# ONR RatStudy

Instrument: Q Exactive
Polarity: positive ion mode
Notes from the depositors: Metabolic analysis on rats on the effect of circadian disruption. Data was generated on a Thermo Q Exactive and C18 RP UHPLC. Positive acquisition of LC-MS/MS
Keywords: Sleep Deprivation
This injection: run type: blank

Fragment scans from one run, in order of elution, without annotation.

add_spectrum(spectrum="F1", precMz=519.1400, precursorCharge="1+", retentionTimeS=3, mass=np.array([91.0574,149.0452,167.0559,168.0550,239.0949,281.0498,283.0313,299.0614,300.0617,342.9981,344.9779,345.9782,359.0282,360.0330,415.0380,416.0368]), I=np.array([19,20,35,2,7,11,11,100,25,2,19,3,12,3,10,2]))

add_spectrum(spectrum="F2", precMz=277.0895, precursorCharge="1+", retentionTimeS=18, mass=np.array([84.9597,91.9785,97.0285,127.1267,128.8323,157.0494,169.9328,183.9129,201.9236,213.9229,231.9318,234.9522,235.1698,236.9402,254.9110,267.7966,272.9223,277.0894]), I=np.array([1,1,1,1,1,2,1,2,1,14,2,1,11,2,1,1,1,100]))

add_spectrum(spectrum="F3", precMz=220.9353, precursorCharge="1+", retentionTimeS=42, mass=np.array([90.9768,91.0543,109.1013,111.0807,119.0492,133.1009,137.0961,153.0914,153.9811,161.0961,163.0390,165.0917,174.9858,175.1123,178.1225,193.1590,196.9398]), I=np.array([100,4,3,7,17,4,4,2,2,4,3,2,2,2,21,10,9]))

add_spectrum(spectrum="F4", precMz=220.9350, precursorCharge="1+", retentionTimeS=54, mass=np.array([84.9597,90.9768,91.0544,105.0698,109.1013,111.0806,119.0490,133.1020,135.0442,137.0963,161.0963,163.0393,174.9854,175.1484,178.1225,186.0904,193.1586,198.0014]), I=np.array([4,100,3,3,4,5,14,3,4,9,3,8,10,3,21,4,10,4]))

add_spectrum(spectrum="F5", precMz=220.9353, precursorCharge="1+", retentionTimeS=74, mass=np.array([84.9600,87.0442,90.9767,109.1010,111.0806,119.0494,153.9807,157.9742,161.0958,165.0908,174.9851,175.1498,178.1226,193.1591,197.0123,197.9999]), I=np.array([3,40,100,3,3,12,4,3,3,2,11,3,13,5,4,2]))

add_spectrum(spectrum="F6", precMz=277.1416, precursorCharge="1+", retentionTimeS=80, mass=np.array([84.9596,122.9944,123.1104,142.1749,157.0496,179.1051,211.9757,213.9227,216.1315,231.9337,235.1693,277.1408]), I=np.array([3,2,2,2,4,2,3,17,2,2,27,100]))

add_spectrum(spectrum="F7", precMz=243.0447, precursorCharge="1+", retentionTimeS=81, mass=np.array([105.0338,160.9911,179.0014,197.0122,198.0156,215.0228,216.0271,220.0284]), I=np.array([2,2,17,100,8,32,2,6]))

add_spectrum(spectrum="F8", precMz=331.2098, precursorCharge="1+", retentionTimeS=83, mass=np.array([84.9601,90.9769,98.9840,102.9862,124.0880,132.9877,133.9825,149.0600,152.0008,308.9583,324.3637,326.9710,331.2090]), I=np.array([2,3,3,1,2,2,2,18,1,3,1,2,100]))

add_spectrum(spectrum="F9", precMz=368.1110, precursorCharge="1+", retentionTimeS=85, mass=np.array([85.9114,90.9767,215.0509,220.9332,276.8653,350.0988,351.1028,368.1110]), I=np.array([2,13,3,4,3,43,6,100]))

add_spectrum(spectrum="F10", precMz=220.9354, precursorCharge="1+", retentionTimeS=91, mass=np.array([84.9600,87.0444,90.9768,105.0707,109.1014,111.0803,119.0493,133.1019,135.0806,135.1182,139.9630,154.0078,157.9740,161.0966,174.9854,178.1231,193.1586,198.0009]), I=np.array([3,6,100,2,3,3,9,3,3,2,4,2,3,3,10,5,2,3]))

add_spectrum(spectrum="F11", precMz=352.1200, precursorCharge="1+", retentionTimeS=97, mass=np.array([76.0758,80.9481,90.9768,230.1397,282.9037,301.7885,334.1066,335.1084,352.1161]), I=np.array([2,2,10,6,2,2,16,3,100]))

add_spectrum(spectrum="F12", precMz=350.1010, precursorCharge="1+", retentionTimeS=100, mass=np.array([82.9455,83.8925,90.9766,282.9056,300.9163,350.1008]), I=np.array([3,2,23,5,3,100]))

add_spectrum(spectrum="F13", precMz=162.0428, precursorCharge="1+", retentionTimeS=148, mass=np.array([90.9769,98.0002,105.0337,109.0044,113.9636,116.0714,121.0163,121.0761,122.0712,122.0839,123.0791,135.0914,139.0269,140.0817,145.0648,145.0757,155.9858,162.0430]), I=np.array([19,3,27,5,6,4,76,7,14,6,7,2,85,3,6,3,3,100]))

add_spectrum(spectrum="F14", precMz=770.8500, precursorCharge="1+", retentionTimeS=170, mass=np.array([90.9767,158.9642,216.9235,226.9517,227.9555,362.9268,430.9154]), I=np.array([36,42,4,100,2,20,10]))

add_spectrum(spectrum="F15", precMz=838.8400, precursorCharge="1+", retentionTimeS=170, mass=np.array([80.9484,90.9768,158.9643,226.9518,227.9560,294.9374,362.9266,430.9141]), I=np.array([2,36,47,100,2,3,30,21]))

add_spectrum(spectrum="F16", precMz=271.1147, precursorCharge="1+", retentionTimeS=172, mass=np.array([80.9481,82.9452,90.9762,124.0868,133.9824,135.0022,148.0869,149.0709,184.8888,189.1122,195.1380,213.1140,230.0908,230.1405,231.1244,254.1411,254.2474,271.1147]), I=np.array([17,9,3,20,6,9,17,5,17,5,4,5,3,85,30,3,14,100]))

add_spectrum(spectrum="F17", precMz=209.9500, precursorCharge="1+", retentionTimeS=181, mass=np.array([84.9599,95.0854,105.0334,117.9595,118.9597,119.9572,128.9507,135.9701,146.9615,149.0596,150.0663,150.1025,151.0700,152.0066,167.9867,168.0769,169.0803,185.9967]), I=np.array([8,3,7,56,4,11,15,16,10,10,100,4,7,15,5,67,6,9]))

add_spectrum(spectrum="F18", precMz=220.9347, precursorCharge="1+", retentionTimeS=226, mass=np.array([84.9599,90.9768,91.0545,111.0806,119.0494,128.9507,135.0440,137.0964,148.9772,163.0389,165.0912,174.9850,175.1476,178.1227,193.1583,196.9395,198.0003,198.9787]), I=np.array([4,100,3,3,18,2,3,2,2,2,3,12,2,17,7,3,4,2]))

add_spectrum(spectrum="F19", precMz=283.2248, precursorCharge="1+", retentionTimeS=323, mass=np.array([80.9481,81.0701,85.1015,242.2845,243.2878,283.2243]), I=np.array([3,2,6,100,20,14]))

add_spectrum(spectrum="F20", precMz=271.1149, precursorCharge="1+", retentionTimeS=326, mass=np.array([82.9450,90.9765,109.1014,124.0869,133.9825,135.0030,147.9180,148.0869,149.0712,162.9980,184.8892,189.1142,195.1384,213.1162,230.1409,231.1237,255.1597,271.1149]), I=np.array([3,4,3,10,16,52,2,13,5,13,14,5,6,3,51,29,5,100]))

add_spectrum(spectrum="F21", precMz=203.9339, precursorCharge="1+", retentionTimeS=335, mass=np.array([90.9768,113.9639,121.0163,122.0715,131.9743,138.0549,139.0267,149.0235,154.9904,162.0430,162.1027,162.9073,162.9980,163.0475,163.0981,163.9081,164.0817,187.0977]), I=np.array([15,50,14,5,19,3,17,8,7,100,9,53,10,5,13,8,7,6]))

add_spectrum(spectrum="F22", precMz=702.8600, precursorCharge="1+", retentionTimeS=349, mass=np.array([90.9768,158.9643,226.9518,227.9550,294.9382,362.9266,430.9143]), I=np.array([35,48,100,5,5,21,7]))

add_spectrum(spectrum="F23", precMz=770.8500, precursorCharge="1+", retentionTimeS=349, mass=np.array([90.9767,158.9644,226.9518,227.9559,294.9379,362.9268,430.9135]), I=np.array([35,46,100,3,3,23,12]))

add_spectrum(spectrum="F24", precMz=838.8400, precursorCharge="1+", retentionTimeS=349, mass=np.array([90.9768,158.9643,226.9519,227.9552,294.9393,362.9268,430.9146]), I=np.array([32,47,100,4,5,25,21]))

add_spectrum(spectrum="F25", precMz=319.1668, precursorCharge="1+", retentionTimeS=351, mass=np.array([80.9479,82.9452,90.9770,102.1236,107.9668,109.1016,135.9561,182.8948,184.8894,213.1135,252.8768,273.0104,278.1383,319.1666]), I=np.array([1,2,5,1,1,1,1,4,11,1,2,1,1,100]))

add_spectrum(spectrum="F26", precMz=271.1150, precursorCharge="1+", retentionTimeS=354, mass=np.array([80.9479,82.9450,90.9766,124.0869,135.0032,148.0871,149.0708,184.8884,189.1129,195.1385,213.1137,225.1107,230.1405,231.0869,231.1240,254.1398,254.2475,271.1155]), I=np.array([15,10,6,15,4,17,4,9,12,5,11,4,62,3,26,5,11,100]))

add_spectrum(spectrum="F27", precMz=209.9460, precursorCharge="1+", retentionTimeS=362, mass=np.array([84.9598,105.0339,117.9596,119.9571,128.9508,135.9705,146.9615,149.0599,150.0664,150.1028,151.0483,151.0702,152.0067,167.9867,168.0385,168.0771,169.0797,185.9972]), I=np.array([14,9,53,7,18,12,17,9,100,5,7,11,18,5,3,71,6,8]))

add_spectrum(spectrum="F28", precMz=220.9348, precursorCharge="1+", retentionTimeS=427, mass=np.array([87.0443,90.9768,91.0541,93.0701,109.1014,111.0806,119.0495,135.0442,137.0963,139.9630,153.0912,165.0905,174.9849,178.1231,193.1582,196.9395,198.0011,198.9792]), I=np.array([3,100,3,3,2,3,13,3,2,3,2,2,12,20,7,3,2,2]))

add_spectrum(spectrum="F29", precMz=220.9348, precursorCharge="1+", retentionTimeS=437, mass=np.array([84.9602,90.9768,91.0547,111.0812,119.0494,119.0857,137.0964,153.0919,161.0962,163.0389,174.9859,175.1488,178.1226,193.1593]), I=np.array([3,100,4,3,11,3,2,3,3,4,12,2,15,2]))

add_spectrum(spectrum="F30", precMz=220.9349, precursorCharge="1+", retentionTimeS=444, mass=np.array([81.0702,87.0443,90.9768,109.1010,111.0807,119.0492,157.9740,161.0964,163.0399,174.9852,178.1221,193.1590,198.0011]), I=np.array([3,12,100,3,3,14,3,3,3,11,14,4,4]))

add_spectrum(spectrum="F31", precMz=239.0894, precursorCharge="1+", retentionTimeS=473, mass=np.array([84.9600,89.0599,90.9770,105.0333,133.0862,158.1556,163.0752,168.9422,174.9917,183.9314,190.0792,193.0018,195.1230,198.1372,199.1310,239.0894]), I=np.array([3,17,10,23,5,2,22,3,4,2,2,4,3,3,3,100]))

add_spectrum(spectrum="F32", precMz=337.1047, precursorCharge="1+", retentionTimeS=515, mass=np.array([80.9482,90.9768,100.0124,132.9878,149.0714,216.0317,222.9973,232.9284,250.3058,296.1513,337.1049]), I=np.array([19,15,4,6,4,4,4,19,4,8,100]))

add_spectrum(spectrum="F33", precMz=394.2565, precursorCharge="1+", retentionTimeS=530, mass=np.array([90.9766,125.1676,149.0231,151.0284,204.2480,244.0565,268.1092,304.2605,305.2632,394.2564]), I=np.array([7,5,5,5,4,5,4,60,9,100]))

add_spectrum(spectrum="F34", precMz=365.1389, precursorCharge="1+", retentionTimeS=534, mass=np.array([80.9481,82.9455,89.0599,90.9768,107.9605,149.0238,150.0273,185.0420,203.0535,365.1392]), I=np.array([6,4,4,18,3,6,3,3,11,100]))

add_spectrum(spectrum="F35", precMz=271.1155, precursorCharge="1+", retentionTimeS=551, mass=np.array([80.9482,95.0855,109.1006,124.0872,133.9826,135.0026,148.0874,149.0711,184.8884,189.1138,195.1388,213.1149,230.1168,230.1402,231.0854,231.1250,255.1602,271.1153]), I=np.array([4,4,3,11,17,21,10,3,4,5,5,4,4,60,5,19,6,100]))

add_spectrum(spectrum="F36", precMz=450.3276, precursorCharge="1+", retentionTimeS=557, mass=np.array([89.0599,90.9768,133.0858,162.9978,184.8895,195.1231,360.3248]), I=np.array([72,99,24,30,100,25,83]))

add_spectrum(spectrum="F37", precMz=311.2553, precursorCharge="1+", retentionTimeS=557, mass=np.array([80.9483,90.9767,98.9844,107.9669,108.0445,156.0771,158.9647,162.9981,164.9306,184.8891,185.8897,242.8479,242.9684,244.8443,245.1056,254.8719,270.2795,311.2552]), I=np.array([3,23,3,23,3,4,4,3,5,56,6,11,3,3,3,4,6,100]))

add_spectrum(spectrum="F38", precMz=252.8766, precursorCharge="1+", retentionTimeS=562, mass=np.array([151.0123,152.0068,172.0876,184.8892,185.8900,194.0554,195.0123,196.0606,211.0442,224.0929]), I=np.array([2,13,2,100,11,2,10,6,2,5]))

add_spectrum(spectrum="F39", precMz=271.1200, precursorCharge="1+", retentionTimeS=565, mass=np.array([90.9765,124.0867,133.9822,135.0032,135.9425,148.0867,149.0707,158.1547,162.9976,184.8891,189.1130,195.1373,225.1106,230.0904,230.1405,231.1237,254.2472,255.1585]), I=np.array([13,16,19,48,4,20,4,4,15,100,6,19,13,6,87,39,4,6]))

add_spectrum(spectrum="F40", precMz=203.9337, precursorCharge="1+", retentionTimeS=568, mass=np.array([87.0440,90.9768,113.9638,121.0163,122.0715,131.9743,139.0272,149.0234,154.9902,162.0428,162.0647,162.1021,162.9073,162.9978,163.0982,163.9072,186.1032,187.0983]), I=np.array([8,16,68,11,7,25,14,10,10,88,7,13,100,11,21,11,6,8]))

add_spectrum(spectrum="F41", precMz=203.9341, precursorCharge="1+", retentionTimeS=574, mass=np.array([87.0444,90.9769,113.9638,121.0162,121.0757,122.0714,131.9743,139.0267,162.0430,162.1027,162.9071,162.9979,163.0468,163.0867,163.0982,163.9074,164.0813,186.1029]), I=np.array([2,6,17,10,2,5,7,18,100,10,46,10,5,3,11,7,4,2]))

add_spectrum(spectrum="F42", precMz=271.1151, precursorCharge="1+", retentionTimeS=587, mass=np.array([90.9769,124.0872,133.9826,135.0030,148.0872,149.0712,162.9979,184.8890,189.1135,195.1379,213.1137,225.1102,230.0899,230.1403,230.9858,231.1238,254.1400,271.1151]), I=np.array([3,12,9,19,9,5,12,57,7,1,5,5,4,61,2,30,1,100]))

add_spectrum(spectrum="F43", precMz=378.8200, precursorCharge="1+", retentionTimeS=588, mass=np.array([90.9767,106.9507,107.9669,158.9643,174.9380,175.9544,184.8890,185.8887,195.9711,198.8250,226.9517,242.8481,242.9257,243.9432,252.8769,263.9595,321.1486]), I=np.array([100,15,84,53,4,13,90,11,6,4,16,37,4,12,11,5,3]))

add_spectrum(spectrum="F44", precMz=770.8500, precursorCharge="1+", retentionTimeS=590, mass=np.array([90.9767,158.9643,226.9518,227.9559,294.9384,362.9267,430.9146]), I=np.array([35,47,100,3,4,20,11]))

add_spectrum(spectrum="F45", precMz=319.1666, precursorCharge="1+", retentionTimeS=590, mass=np.array([80.9481,82.9451,90.9769,182.8945,184.8893,213.1136,237.1136,238.1099,252.8757,278.1409,319.1665]), I=np.array([1,1,3,3,11,2,1,1,1,2,100]))

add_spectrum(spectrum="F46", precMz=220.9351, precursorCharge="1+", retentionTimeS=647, mass=np.array([84.9596,90.9768,91.0542,111.0805,119.0499,121.0648,128.9508,135.0435,139.9634,148.9769,161.0964,163.0393,165.0915,174.9854,178.1228,193.1588,196.9400,198.0010]), I=np.array([2,100,4,3,13,2,2,2,3,2,2,3,3,19,14,8,7,8]))

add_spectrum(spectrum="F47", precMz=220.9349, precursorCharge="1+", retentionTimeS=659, mass=np.array([87.0442,90.9768,91.0544,109.1010,111.0808,119.0494,133.1014,137.0964,153.0911,161.0965,165.0911,174.9855,178.1228,193.1583,203.1412]), I=np.array([2,100,6,2,3,14,3,7,6,3,8,4,20,7,2]))

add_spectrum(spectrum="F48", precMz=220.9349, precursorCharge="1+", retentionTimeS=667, mass=np.array([90.9767,91.0539,109.1013,111.0804,119.0490,119.0855,133.1007,137.0969,161.0957,163.0388,165.0909,174.9852,175.1482,178.1226,193.1588,196.9394,198.0005,203.1798]), I=np.array([100,4,3,8,18,3,4,3,4,7,3,8,2,19,9,9,4,2]))

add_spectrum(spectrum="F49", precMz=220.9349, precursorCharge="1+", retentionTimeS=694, mass=np.array([84.9599,90.9768,91.0544,111.0806,119.0495,121.0646,133.1018,135.0449,137.0961,157.9734,161.0961,163.0392,165.0919,174.9850,175.1487,178.1229,193.1596,196.9405]), I=np.array([5,100,3,8,17,3,3,3,3,3,8,8,8,9,4,20,4,8]))

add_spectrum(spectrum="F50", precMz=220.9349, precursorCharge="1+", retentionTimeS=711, mass=np.array([84.9598,90.9767,91.0541,107.0855,109.1016,111.0806,119.0492,121.0648,135.0437,137.0964,153.0911,161.0964,163.0389,174.9851,175.1488,178.1234,193.1589,196.9398]), I=np.array([3,100,4,4,4,5,14,3,3,5,3,3,3,3,3,17,5,8]))
